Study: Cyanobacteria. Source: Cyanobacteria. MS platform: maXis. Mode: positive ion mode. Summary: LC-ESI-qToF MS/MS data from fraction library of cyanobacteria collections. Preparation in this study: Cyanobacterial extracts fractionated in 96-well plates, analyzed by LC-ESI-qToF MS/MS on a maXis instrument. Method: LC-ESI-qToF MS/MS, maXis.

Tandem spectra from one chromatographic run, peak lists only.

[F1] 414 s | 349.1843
{"msms": [[123.076, 18], [129.984, 27], [133.084, 18], [137.137, 20], [141.066, 19], [149.132, 17], [151.003, 20], [173.189, 20], [174.147, 17], [183.067, 19], [185.889, 23], [218.173, 19], [235.129, 16], [249.138, 20], [261.144, 100], [270.311, 31], [271.109, 16], [271.323, 17], [278.891, 20], [299.214, 22], [306.230, 17], [309.203, 26], [309.239, 17], [311.237, 17], [311.880, 17], [315.129, 18], [323.165, 18], [340.714, 17], [347.145, 28], [347.215, 25], [347.259, 23]]}

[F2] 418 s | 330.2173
{"msms": [[120.093, 35], [121.090, 25], [149.055, 23], [156.098, 23], [159.114, 27], [171.119, 28], [172.115, 24], [180.066, 28], [214.050, 33], [216.240, 24], [225.134, 22], [241.189, 34], [252.100, 42], [254.187, 32], [260.123, 31], [286.310, 27], [287.310, 24], [299.204, 28], [314.039, 31], [325.104, 25], [327.372, 21], [327.750, 24], [328.089, 26], [328.165, 23], [328.208, 36], [328.235, 23], [330.213, 100]]}

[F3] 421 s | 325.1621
{"msms": [[119.081, 100], [129.985, 85], [133.088, 82], [137.095, 69], [163.064, 62], [209.160, 84], [227.264, 63], [235.153, 78], [240.170, 69], [242.166, 51], [267.264, 72], [277.901, 74], [279.233, 79], [281.172, 53], [283.118, 82], [285.268, 54], [286.307, 90], [287.323, 65], [294.280, 59], [300.951, 94], [304.043, 57], [323.207, 60], [323.242, 75]]}

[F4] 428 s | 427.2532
{"msms": [[97.100, 7], [135.077, 8], [143.085, 6], [146.098, 8], [151.106, 8], [157.948, 6], [158.962, 9], [163.113, 13], [174.105, 6], [177.118, 6], [183.116, 11], [189.958, 6], [196.118, 6], [209.132, 8], [212.150, 7], [227.174, 7], [243.125, 7], [243.178, 8], [267.204, 6], [268.761, 9], [285.225, 25], [288.924, 7], [307.199, 24], [308.196, 8], [309.209, 8], [311.289, 7], [333.156, 7], [335.193, 8], [356.909, 10], [360.101, 7], [367.223, 100], [368.228, 24], [370.222, 7], [384.217, 7], [385.244, 6], [409.236, 9]]}

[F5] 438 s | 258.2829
{"msms": [[115.078, 56], [123.089, 77], [146.124, 67], [158.938, 61], [170.108, 76], [175.120, 83], [189.092, 64], [190.172, 61], [193.117, 70], [201.102, 76], [208.123, 100], [217.119, 65], [217.154, 95], [220.014, 65], [224.208, 62], [230.151, 53], [230.223, 70], [243.205, 65], [256.050, 55], [256.155, 70], [256.262, 89]]}

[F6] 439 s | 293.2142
{"msms": [[103.040, 21], [111.112, 27], [124.116, 27], [141.113, 25], [147.117, 30], [149.022, 25], [151.113, 28], [158.966, 31], [159.031, 21], [160.131, 100], [162.062, 23], [163.067, 26], [172.972, 21], [179.109, 24], [188.917, 29], [206.026, 21], [212.086, 28], [214.919, 23], [226.120, 29], [226.948, 45], [238.108, 28], [249.905, 21], [250.148, 25], [251.147, 23], [260.065, 24], [270.981, 33], [273.221, 19], [276.047, 30], [290.130, 25], [291.084, 25], [291.140, 27], [291.195, 36], [291.240, 21]]}

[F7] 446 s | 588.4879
{"msms": [[69.968, 9], [105.066, 6], [121.101, 7], [130.157, 31], [131.162, 7], [147.086, 6], [149.016, 6], [177.123, 11], [178.132, 6], [215.065, 6], [216.152, 8], [225.088, 8], [226.946, 9], [239.144, 7], [267.132, 7], [293.202, 16], [295.199, 12], [317.211, 7], [321.178, 7], [347.207, 14], [395.894, 6], [403.265, 11], [404.906, 7], [406.093, 6], [406.133, 8], [419.228, 7], [441.455, 6], [457.299, 6], [459.324, 100], [460.326, 48], [461.322, 12], [463.275, 7], [510.070, 10], [518.003, 7], [518.076, 6], [586.455, 7]]}

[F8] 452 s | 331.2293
{"msms": [[119.995, 80], [134.989, 76], [147.852, 76], [179.117, 90], [196.872, 98], [229.189, 76], [232.931, 76], [233.107, 94], [237.218, 76], [257.057, 76], [261.126, 86], [270.919, 100], [271.116, 73], [283.065, 96], [289.077, 82], [296.135, 86], [314.869, 80], [319.174, 84], [329.084, 69], [329.239, 82]]}

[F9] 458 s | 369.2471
{"msms": [[64.001, 6], [91.053, 7], [93.075, 8], [107.079, 7], [119.079, 7], [121.097, 7], [123.118, 8], [135.119, 7], [147.115, 10], [150.131, 8], [162.968, 7], [163.156, 7], [187.159, 7], [213.134, 6], [217.156, 7], [229.201, 6], [234.937, 8], [270.230, 15], [273.109, 7], [291.201, 8], [293.205, 19], [295.262, 6], [301.187, 10], [304.172, 7], [308.935, 6], [309.218, 100], [310.220, 18], [310.261, 7], [312.243, 7], [326.901, 6], [327.229, 15], [330.169, 7], [338.221, 7], [338.385, 6], [351.201, 8], [367.215, 13]]}

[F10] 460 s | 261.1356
{"msms": [[109.099, 23], [135.075, 20], [137.093, 26], [159.094, 20], [161.136, 17], [175.143, 55], [176.157, 18], [177.152, 18], [187.053, 23], [189.130, 17], [204.160, 22], [216.015, 18], [221.093, 21], [226.165, 27], [241.192, 20], [242.861, 18], [259.079, 23], [259.110, 59], [259.196, 20], [259.279, 100]]}

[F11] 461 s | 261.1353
{"msms": [[107.965, 38], [119.086, 57], [149.026, 36], [159.116, 34], [162.976, 40], [175.149, 31], [182.016, 35], [192.948, 33], [217.853, 45], [241.106, 29], [244.094, 40], [251.128, 50], [253.015, 36], [254.263, 35], [258.279, 94], [259.074, 67], [259.204, 33], [259.280, 100]]}

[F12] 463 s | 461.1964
{"msms": [[121.068, 8], [133.086, 7], [134.018, 6], [156.957, 8], [183.097, 6], [187.129, 8], [188.103, 7], [223.122, 6], [279.201, 7], [288.926, 7], [305.173, 6], [310.898, 6], [327.924, 7], [349.283, 6], [369.161, 6], [369.865, 5], [371.094, 6], [372.799, 6], [375.150, 6], [376.049, 6], [381.289, 6], [385.349, 6], [391.138, 6], [399.292, 5], [399.368, 5], [404.195, 8], [443.177, 100], [443.248, 5], [444.179, 28], [445.184, 10], [446.179, 5], [457.345, 6], [458.235, 5], [458.318, 5], [459.248, 11], [459.325, 7]]}

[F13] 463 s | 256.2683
{"msms": [[102.091, 83], [129.067, 64], [133.086, 79], [135.054, 91], [140.917, 79], [158.151, 100], [214.217, 64], [214.919, 59], [241.236, 71], [254.105, 78]]}

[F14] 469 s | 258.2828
{"msms": [[114.041, 61], [120.041, 70], [129.989, 83], [137.095, 73], [151.154, 89], [163.112, 59], [171.113, 73], [173.040, 61], [178.845, 56], [183.116, 77], [190.122, 73], [191.084, 59], [214.114, 100], [215.953, 83], [224.128, 55], [232.931, 64], [233.010, 59], [237.144, 66], [238.142, 100], [241.034, 70], [256.139, 63], [256.215, 59], [256.261, 88], [256.291, 78]]}

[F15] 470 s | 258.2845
{"msms": [[109.065, 72], [125.093, 68], [127.075, 62], [128.954, 80], [133.113, 65], [137.095, 60], [138.972, 62], [141.080, 72], [147.114, 68], [151.091, 60], [161.131, 75], [175.145, 70], [183.129, 78], [185.046, 78], [189.086, 67], [189.168, 85], [191.136, 82], [207.182, 100], [209.895, 75], [218.114, 82], [219.896, 72], [229.122, 58], [232.925, 62], [239.156, 65], [256.180, 60], [256.260, 73]]}

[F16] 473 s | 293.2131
{"msms": [[59.034, 25], [130.161, 23], [140.111, 19], [149.017, 24], [158.963, 41], [160.132, 100], [195.203, 26], [209.072, 20], [217.128, 34], [218.111, 19], [219.209, 21], [226.952, 22], [229.008, 21], [236.089, 24], [247.148, 23], [249.947, 22], [255.270, 19], [262.108, 21], [273.209, 27], [276.865, 21], [291.152, 15], [291.184, 29]]}

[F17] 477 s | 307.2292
{"msms": [[109.095, 8], [135.121, 8], [145.099, 9], [149.126, 8], [163.148, 8], [175.149, 8], [189.163, 10], [201.075, 9], [202.865, 8], [206.132, 9], [223.908, 8], [243.110, 8], [243.917, 11], [259.243, 16], [260.244, 16], [261.120, 9], [261.181, 7], [274.146, 11], [276.113, 9], [286.104, 9], [287.234, 11], [305.156, 100], [305.238, 8]]}

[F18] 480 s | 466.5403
{"msms": [[158.963, 46], [165.124, 51], [179.066, 55], [214.248, 53], [221.134, 52], [231.100, 51], [241.068, 51], [243.131, 54], [243.286, 58], [255.092, 42], [264.921, 48], [265.966, 60], [273.036, 67], [279.107, 52], [293.210, 45], [294.971, 69], [301.142, 45], [328.973, 47], [333.141, 44], [351.014, 52], [362.912, 48], [364.985, 51], [382.265, 48], [396.029, 69], [398.409, 53], [401.163, 49], [401.263, 47], [428.213, 55], [430.911, 45], [431.249, 46], [435.708, 61], [439.705, 49], [442.703, 52], [463.279, 55], [463.778, 73], [464.299, 100]]}

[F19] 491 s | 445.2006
{"msms": [[95.043, 47], [140.117, 45], [219.134, 49], [219.170, 51], [226.949, 100], [237.125, 47], [240.166, 48], [243.931, 45], [264.934, 68], [270.980, 70], [288.139, 45], [306.901, 48], [307.903, 52], [308.976, 49], [323.182, 69], [331.177, 49], [348.928, 47], [351.196, 55], [363.142, 57], [367.185, 51], [385.168, 47], [397.892, 57], [405.314, 60], [408.277, 45], [442.337, 52], [443.217, 48], [443.300, 84]]}

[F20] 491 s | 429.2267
{"msms": [[151.098, 35], [153.088, 35], [157.096, 37], [170.141, 38], [193.072, 42], [223.097, 30], [226.947, 100], [232.095, 38], [250.087, 40], [282.906, 34], [292.916, 30], [303.161, 33], [311.293, 43], [318.110, 30], [325.918, 32], [362.967, 33], [364.155, 38], [386.172, 33], [389.174, 33], [411.016, 32], [426.216, 33], [427.219, 43], [427.267, 35], [427.310, 36]]}

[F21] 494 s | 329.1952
{"msms": [[103.050, 5], [105.068, 23], [116.062, 5], [123.111, 6], [137.095, 5], [147.083, 6], [150.006, 7], [181.053, 5], [191.081, 6], [194.114, 5], [195.080, 5], [203.083, 5], [204.085, 7], [205.943, 6], [209.091, 9], [222.097, 7], [223.169, 7], [228.036, 6], [251.140, 100], [252.145, 35], [253.141, 5], [280.056, 6], [285.279, 5], [285.346, 5], [286.302, 5], [287.313, 7], [299.097, 7], [327.202, 5], [327.240, 11], [327.379, 6]]}

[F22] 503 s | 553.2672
{"msms": [[107.087, 17], [134.063, 12], [158.964, 15], [166.126, 12], [212.078, 12], [266.961, 16], [268.930, 15], [281.904, 16], [284.882, 13], [291.131, 15], [299.152, 14], [326.839, 13], [336.933, 12], [371.926, 12], [379.189, 12], [399.200, 15], [402.954, 19], [419.188, 18], [420.215, 17], [420.901, 14], [423.788, 13], [457.310, 12], [482.255, 13], [504.829, 15], [505.702, 14], [508.180, 13], [510.129, 15], [527.299, 15], [533.372, 16], [534.940, 13], [537.497, 19], [542.020, 12], [545.404, 15], [550.290, 13], [551.222, 12], [551.353, 100]]}

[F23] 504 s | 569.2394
{"msms": [[113.885, 36], [162.937, 35], [226.949, 65], [247.125, 34], [270.984, 35], [280.882, 49], [287.120, 51], [288.924, 30], [294.935, 50], [302.137, 35], [329.218, 39], [341.184, 47], [346.168, 56], [353.247, 36], [362.922, 64], [371.155, 42], [372.963, 45], [376.218, 32], [391.814, 47], [394.098, 30], [420.325, 31], [430.910, 100], [441.284, 38], [463.764, 34], [474.822, 35], [499.282, 38], [500.060, 36], [500.122, 31], [503.306, 37], [506.767, 32], [523.854, 34], [534.328, 40], [536.327, 36], [539.179, 32], [550.897, 31], [565.365, 31]]}

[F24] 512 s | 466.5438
{"msms": [[145.096, 7], [155.070, 7], [156.135, 9], [191.138, 8], [233.128, 7], [242.285, 6], [243.070, 8], [247.754, 7], [259.943, 7], [327.940, 6], [331.181, 10], [353.801, 8], [399.208, 100], [400.212, 32], [401.208, 19], [405.154, 7], [421.259, 6], [423.259, 9], [459.320, 7], [463.780, 7], [464.252, 6], [464.303, 6]]}

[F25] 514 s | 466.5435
{"msms": [[150.128, 6], [156.137, 5], [188.916, 7], [202.091, 10], [221.134, 7], [242.277, 7], [243.070, 5], [262.926, 6], [321.128, 6], [348.933, 6], [349.863, 7], [377.230, 6], [399.208, 100], [400.211, 30], [400.278, 6], [401.207, 6], [403.210, 7], [437.229, 6], [437.804, 5], [463.285, 7], [463.755, 8], [464.231, 7], [464.308, 5]]}

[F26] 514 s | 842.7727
{"msms": [[130.163, 7], [173.090, 7], [184.070, 9], [226.944, 14], [313.270, 6], [326.896, 7], [336.922, 7], [337.287, 8], [350.928, 8], [366.949, 9], [377.222, 7], [399.211, 69], [400.214, 20], [401.202, 6], [414.271, 7], [466.532, 100], [467.536, 31], [468.536, 10], [470.249, 7], [482.302, 7], [557.132, 8], [583.260, 9], [621.612, 6], [623.311, 8], [660.398, 11], [704.889, 9], [736.880, 8], [758.901, 7], [775.416, 9], [837.849, 8], [839.484, 22], [839.563, 8], [840.493, 14]]}

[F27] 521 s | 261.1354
{"msms": [[186.085, 45], [189.083, 35], [195.118, 33], [197.978, 41], [200.073, 37], [215.958, 29], [220.087, 34], [230.102, 35], [257.104, 71], [257.194, 34], [258.024, 37], [258.276, 100], [259.080, 79], [259.132, 28], [259.178, 29], [259.281, 98]]}

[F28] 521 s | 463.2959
{"msms": [[156.882, 32], [194.938, 52], [199.044, 36], [218.102, 31], [218.160, 45], [226.956, 47], [251.171, 36], [262.916, 32], [267.799, 54], [275.164, 33], [289.184, 58], [366.819, 36], [395.205, 31], [415.154, 34], [430.686, 30], [460.802, 41], [461.195, 32], [463.297, 100]]}

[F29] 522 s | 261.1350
{"msms": [[88.028, 48], [129.071, 39], [142.911, 53], [182.844, 46], [194.927, 33], [243.202, 44], [245.136, 34], [259.073, 60], [259.107, 30], [259.182, 38], [259.212, 58], [259.283, 100]]}

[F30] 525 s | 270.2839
{"msms": [[98.855, 49], [110.105, 56], [113.839, 45], [133.987, 70], [135.005, 47], [143.087, 61], [153.088, 53], [158.955, 58], [161.141, 64], [164.148, 53], [165.135, 57], [186.180, 65], [189.160, 100], [207.176, 61], [208.174, 48], [229.071, 45], [237.126, 79], [251.203, 55], [268.265, 61], [268.304, 53]]}

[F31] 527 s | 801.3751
{"msms": [[135.079, 6], [217.118, 5], [261.238, 5], [262.023, 5], [302.220, 5], [333.947, 5], [376.067, 5], [391.179, 5], [409.114, 5], [431.199, 6], [432.139, 100], [433.143, 33], [434.074, 5], [434.135, 53], [435.140, 6], [436.144, 6], [457.322, 5], [463.219, 6], [466.549, 7], [522.597, 5], [529.320, 5], [597.817, 5], [663.013, 5], [735.864, 5], [736.112, 5], [758.182, 6], [768.404, 5], [782.420, 5], [798.620, 5], [799.488, 7], [799.582, 6]]}

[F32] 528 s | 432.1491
{"msms": [[116.056, 36], [127.163, 16], [131.084, 23], [140.136, 17], [141.068, 17], [141.122, 20], [141.160, 17], [147.059, 14], [158.955, 16], [172.122, 20], [173.084, 21], [174.078, 14], [184.973, 14], [218.195, 15], [226.950, 100], [228.965, 16], [248.150, 15], [252.874, 30], [256.785, 17], [260.809, 14], [261.028, 15], [275.025, 14], [280.825, 15], [294.949, 14], [301.210, 17], [311.300, 15], [362.186, 18], [367.287, 16], [375.187, 23], [380.712, 15], [397.110, 14], [397.221, 17], [415.257, 21], [429.257, 26], [430.178, 14], [430.339, 17]]}

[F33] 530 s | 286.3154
{"msms": [[103.975, 20], [127.979, 24], [133.978, 17], [149.130, 18], [173.132, 20], [173.153, 19], [177.090, 18], [209.172, 16], [217.110, 19], [220.931, 22], [224.184, 20], [243.241, 27], [258.146, 20], [265.132, 21], [265.832, 29], [266.124, 21], [267.164, 18], [268.297, 17], [284.292, 100]]}

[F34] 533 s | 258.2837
{"msms": [[90.084, 64], [98.102, 51], [141.158, 60], [165.164, 62], [175.022, 47], [177.965, 51], [180.973, 60], [207.173, 77], [217.062, 64], [218.093, 61], [234.921, 45], [239.142, 53], [240.265, 56], [241.138, 47], [256.154, 56], [256.257, 100], [256.298, 56]]}

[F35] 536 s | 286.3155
{"msms": [[199.056, 4], [220.934, 7], [221.925, 4], [284.293, 100]]}

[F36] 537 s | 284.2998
{"msms": [[129.986, 62], [130.120, 68], [133.085, 59], [141.125, 58], [142.115, 68], [162.976, 61], [163.026, 56], [167.816, 58], [169.190, 56], [172.042, 70], [172.167, 54], [182.901, 62], [192.182, 56], [195.175, 63], [199.138, 61], [200.202, 65], [203.046, 55], [209.112, 58], [217.101, 52], [228.235, 85], [231.233, 70], [244.729, 66], [252.195, 54], [256.200, 51], [263.117, 100], [264.119, 66], [265.245, 58], [266.255, 76], [269.307, 56]]}

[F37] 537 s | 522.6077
{"msms": [[167.064, 79], [188.097, 100], [215.051, 70], [228.265, 57], [237.032, 65], [241.090, 56], [247.201, 67], [268.311, 79], [293.193, 65], [304.901, 56], [306.283, 57], [307.817, 73], [317.878, 59], [362.916, 65], [378.043, 86], [388.866, 71], [437.189, 56], [451.161, 81], [456.312, 83], [457.767, 87], [466.332, 68], [485.290, 73], [485.784, 73], [503.312, 83], [520.321, 73], [520.399, 68], [520.558, 65]]}

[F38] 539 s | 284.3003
{"msms": [[99.115, 94], [113.000, 94], [121.924, 100], [125.096, 77], [139.110, 74], [149.128, 70], [153.131, 98], [163.146, 81], [190.032, 85], [192.037, 70], [199.045, 70], [202.188, 74], [207.211, 91], [209.120, 98], [218.106, 66], [232.218, 93], [235.209, 93], [247.727, 81], [250.863, 70], [258.163, 89], [262.072, 70], [263.870, 83], [281.046, 83], [282.279, 70]]}

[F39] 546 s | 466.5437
{"msms": [[106.947, 35], [129.062, 23], [135.098, 26], [156.989, 37], [158.983, 25], [163.146, 35], [173.078, 27], [197.968, 23], [201.043, 26], [226.949, 60], [235.065, 26], [242.283, 26], [245.093, 23], [247.138, 22], [260.165, 27], [260.910, 27], [265.961, 46], [270.321, 32], [277.086, 32], [280.886, 25], [288.142, 31], [288.914, 27], [307.265, 29], [327.941, 24], [348.814, 26], [354.225, 22], [373.213, 24], [375.852, 37], [402.204, 38], [405.071, 35], [434.289, 37], [446.362, 26], [463.277, 92], [463.310, 60], [463.780, 100], [464.298, 40]]}

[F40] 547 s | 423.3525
{"msms": [[79.914, 32], [149.135, 38], [187.162, 45], [195.097, 34], [216.925, 55], [249.186, 45], [270.962, 43], [285.064, 32], [287.239, 35], [288.922, 100], [289.175, 39], [291.884, 36], [317.118, 34], [341.194, 31], [347.259, 30], [355.226, 38], [361.166, 29], [361.208, 32], [385.234, 37], [391.279, 32], [411.171, 31], [420.285, 34], [420.313, 36], [421.171, 32]]}
